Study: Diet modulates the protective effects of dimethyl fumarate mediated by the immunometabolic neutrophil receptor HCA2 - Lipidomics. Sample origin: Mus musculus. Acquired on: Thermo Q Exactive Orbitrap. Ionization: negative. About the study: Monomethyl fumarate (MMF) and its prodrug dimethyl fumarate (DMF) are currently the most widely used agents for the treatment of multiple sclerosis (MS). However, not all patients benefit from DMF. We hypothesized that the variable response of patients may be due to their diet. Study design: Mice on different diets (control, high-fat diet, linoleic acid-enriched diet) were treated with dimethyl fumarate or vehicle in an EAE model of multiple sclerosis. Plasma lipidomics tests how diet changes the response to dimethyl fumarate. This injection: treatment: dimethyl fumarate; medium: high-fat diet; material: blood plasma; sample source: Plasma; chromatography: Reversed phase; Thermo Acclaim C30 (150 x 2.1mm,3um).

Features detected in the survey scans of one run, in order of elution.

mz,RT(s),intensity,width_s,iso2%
1396.794,436,4.0e5,13,34
1002.493,436,3.0e5,13,-
1070.480,436,2.2e5,13,-
1138.467,436,1.6e5,8,-
670.527,436,1.6e5,10,-
716.534,436,1.3e5,8,-
1206.459,436,1.0e5,13,-
1287.744,436,9.0e4,10,-
630.478,436,5.0e4,8,-
992.464,436,4.0e4,8,-
831.503,439,1.4e5,14,-
873.671,439,6.4e4,17,-
760.492,441,5.0e5,13,-
810.506,441,1.7e5,9,-
856.516,441,1.6e5,11,-
1350.473,441,1.1e5,10,-
845.531,441,1.1e5,10,-
1850.025,441,6.8e4,14,-
1418.459,441,6.5e4,10,-
1576.115,441,6.4e4,9,-
1146.510,443,4.9e5,16,26
1858.068,443,3.6e5,14,-
1214.497,443,3.2e5,16,22
1841.097,443,2.8e5,10,-
838.559,443,2.8e5,22,-
888.576,443,2.4e5,14,-
864.532,443,2.4e5,14,-
1773.114,443,2.4e5,10,-
1282.483,443,2.1e5,16,-
932.520,443,1.9e5,14,-
1908.086,443,1.6e5,10,-
1232.468,443,1.6e5,18,-
956.565,443,1.5e5,14,-
758.535,443,1.3e5,14,-
720.444,443,1.3e5,16,-
959.536,443,1.3e5,10,-
778.513,443,1.3e5,10,-
1000.507,443,1.2e5,16,-
788.431,443,1.2e5,14,-
891.550,443,1.1e5,10,-
1068.494,443,1.1e5,16,-
1042.523,443,1.1e5,14,-
1300.455,443,1.1e5,23,-
1003.652,443,1.1e5,9,-
1024.551,443,1.0e5,14,-
1661.070,443,9.9e4,10,-
1092.539,443,9.9e4,14,-
1594.083,443,9.5e4,19,-
1628.084,443,8.8e4,19,-
1696.081,443,8.1e4,16,-
1526.098,443,8.0e4,14,-
1241.544,443,7.9e4,10,-
1368.444,443,7.8e4,14,-
1136.480,443,6.6e4,14,-
1327.504,443,5.2e4,12,-
1173.556,443,5.2e4,10,-
1096.494,445,5.7e5,16,21
1654.105,445,5.4e5,14,61
1604.089,445,5.0e5,14,-
1722.093,445,4.7e5,14,-
1790.078,445,3.8e5,14,71
1672.079,445,3.3e5,14,-
1740.064,445,3.1e5,14,-
1164.481,445,3.1e5,14,26
1460.823,445,2.9e5,12,-
1808.053,445,2.6e5,14,-
1926.052,445,2.4e5,12,-
1623.065,445,2.4e5,12,-
918.588,445,2.2e5,14,-
1422.808,445,2.1e5,14,-
1876.038,445,1.7e5,12,-
868.570,445,1.6e5,16,-
1758.045,445,1.5e5,22,-
1944.028,445,1.4e5,12,-
1712.084,445,1.3e5,14,-
1995.042,445,1.2e5,14,-
975.532,445,9.8e4,14,-
886.544,445,9.6e4,16,-
1730.050,445,9.4e4,10,-
1123.544,445,8.7e4,14,-
1110.510,445,8.4e4,12,-
1191.531,445,8.1e4,14,-
1259.517,445,8.1e4,14,-
1780.060,445,8.0e4,13,-
906.548,445,7.9e4,14,-
1714.061,445,7.6e4,19,-
1090.479,445,7.0e4,16,-
1647.068,445,6.9e4,14,-
1228.514,445,5.4e4,14,-
1984.014,445,5.0e4,14,-
1158.463,445,4.7e4,17,-
1797.048,445,4.3e4,14,-
771.566,449,8.0e5,19,15
842.516,449,7.8e5,12,-
820.514,449,7.5e5,15,-
910.504,449,4.1e5,15,-
978.491,449,3.1e5,15,-
711.544,449,2.3e5,19,-
1554.073,449,1.9e5,12,-
1690.052,449,1.8e5,12,-
870.585,449,1.3e5,15,-
770.498,449,1.2e5,15,-
1826.026,449,1.0e5,12,-
974.534,449,9.9e4,12,-
855.502,449,9.1e4,16,-
936.561,449,4.8e4,18,-
1088.469,449,4.6e4,16,-
901.543,452,3.0e5,27,-
1046.478,452,2.2e5,12,-
1542.820,452,2.0e5,12,-
632.493,455,5.4e5,11,-
1072.494,455,4.3e5,21,-
1140.481,455,2.5e5,15,-
1372.794,455,2.1e5,11,-
1835.066,455,9.4e4,15,-
1921.032,455,8.6e4,15,-
1004.507,457,7.0e5,21,23
1271.746,457,6.0e5,15,-
1624.076,457,5.7e5,18,72
1489.096,457,4.6e5,9,-
361.163,457,4.2e5,65,-
844.570,457,3.7e5,21,-
1580.089,457,3.2e5,15,-
705.554,457,3.0e5,11,-
795.518,457,3.0e5,15,-
1760.053,457,2.7e5,18,-
1648.081,457,2.5e5,18,-
907.535,457,2.2e5,11,-
581.454,457,2.0e5,25,-
1716.067,457,1.8e5,25,-
1766.082,457,1.7e5,15,-
1828.042,457,1.7e5,15,-
1531.074,457,1.6e5,11,-
1784.058,457,1.4e5,22,91
994.477,457,8.8e4,11,-
1556.088,460,7.5e5,18,93
1539.109,460,5.8e5,12,-
1630.105,460,3.6e5,18,-
1692.065,460,3.4e5,18,88
2414.664,460,2.7e5,26,-
1878.049,460,2.5e5,18,-
1698.093,460,2.4e5,18,-
1190.496,460,2.3e5,18,-
2497.610,460,2.2e5,18,103
2432.630,460,2.0e5,12,-
1598.071,460,1.9e5,15,-
787.574,460,1.8e5,12,-
1946.038,460,1.8e5,15,-
976.505,460,1.7e5,22,-
1782.060,460,1.6e5,21,-
2633.580,460,1.3e5,29,109
1680.121,460,1.3e5,21,-
741.472,460,1.0e5,12,-
1099.546,460,1.0e5,16,-
2014.022,460,7.8e4,25,-
864.575,464,8.1e5,13,-
840.532,464,6.5e5,13,-
894.586,464,5.5e5,13,-
1810.068,464,5.1e5,16,-
1860.079,464,4.8e5,13,-
1122.510,464,4.7e5,18,-
796.515,464,4.5e5,18,-
2481.645,464,4.2e5,16,-
2547.628,464,3.3e5,12,-
814.562,464,3.1e5,18,-
867.549,464,2.7e5,16,-
2617.611,464,2.5e5,13,-
932.563,464,2.5e5,16,-
2566.603,464,2.3e5,12,-
1928.064,464,2.2e5,15,-
2667.615,464,1.8e5,19,-
2361.634,464,1.6e5,12,-
2665.595,464,1.5e5,23,-
778.568,467,8.2e5,13,-
1448.826,467,4.5e5,13,-
862.561,467,3.7e5,16,-
908.519,467,2.4e5,13,-
1880.061,467,2.2e5,29,-
2605.588,467,1.5e5,13,-
832.512,467,1.4e5,39,-
2674.577,467,1.3e5,28,-
2471.612,467,1.1e5,26,-
362.167,467,8.4e4,60,-
2702.557,467,7.1e4,18,-
703.540,471,7.8e5,12,-
1731.066,471,7.7e5,9,-
1799.056,471,4.9e5,9,-
1683.057,471,2.8e5,29,-
1751.040,471,2.1e5,29,-
2612.571,471,2.0e5,12,-
2488.611,471,1.8e5,16,-
2680.561,471,1.8e5,13,-
939.523,471,1.7e5,21,-
405.189,471,1.4e5,60,-
1775.049,473,6.0e5,12,49
1718.055,473,5.4e5,16,-
771.520,473,4.1e5,22,-
602.483,473,2.9e5,29,-
2521.602,473,2.3e5,28,69
759.567,473,2.3e5,19,-
